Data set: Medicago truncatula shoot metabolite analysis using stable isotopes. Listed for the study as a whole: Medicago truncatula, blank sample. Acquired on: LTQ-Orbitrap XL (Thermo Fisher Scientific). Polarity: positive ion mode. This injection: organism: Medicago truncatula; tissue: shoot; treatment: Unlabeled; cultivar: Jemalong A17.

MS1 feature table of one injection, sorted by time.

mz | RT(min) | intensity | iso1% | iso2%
384.151 | 7.26 | 1.9e5 | - | -
288.108 | 7.26 | 1.9e5 | - | -
206.102 | 7.26 | 1.8e5 | - | -
188.632 | 7.26 | 1.8e5 | - | -
222.080 | 7.26 | 1.8e5 | - | -
188.627 | 7.26 | 1.6e5 | - | -
622.220 | 7.26 | 1.6e5 | - | -
188.623 | 7.26 | 1.6e5 | - | -
231.098 | 7.26 | 1.6e5 | - | -
489.114 | 7.26 | 1.5e5 | - | -
188.635 | 7.26 | 1.5e5 | - | -
112.076 | 7.26 | 1.5e5 | - | -
188.618 | 7.26 | 1.4e5 | - | -
188.640 | 7.26 | 1.4e5 | - | -
607.209 | 7.26 | 1.4e5 | - | -
188.644 | 7.26 | 1.4e5 | - | -
169.061 | 7.26 | 1.4e5 | - | -
800.837 | 7.26 | 1.3e5 | - | -
166.084 | 7.26 | 1.3e5 | - | -
267.073 | 7.26 | 1.3e5 | - | -
188.614 | 7.26 | 1.3e5 | - | -
325.043 | 7.26 | 1.3e5 | - | -
577.103 | 7.26 | 1.3e5 | - | -
188.648 | 7.26 | 1.3e5 | - | -
232.129 | 7.26 | 1.2e5 | - | -
188.610 | 7.26 | 1.2e5 | - | -
112.051 | 7.26 | 1.1e5 | - | -
233.042 | 7.26 | 1.1e5 | - | -
188.651 | 7.26 | 1.1e5 | - | -
425.177 | 7.26 | 1.0e5 | - | -
123.055 | 7.26 | 1.0e5 | - | -
188.606 | 7.26 | 1.0e5 | - | -
145.050 | 7.28 | 4.6e5 | - | -
338.102 | 7.28 | 4.5e5 | - | -
269.123 | 7.28 | 4.4e5 | - | -
356.119 | 7.28 | 4.2e5 | - | -
282.101 | 7.28 | 4.2e5 | - | -
175.072 | 7.28 | 3.5e5 | - | -
265.092 | 7.28 | 3.1e5 | - | -
312.131 | 7.28 | 3.1e5 | - | -
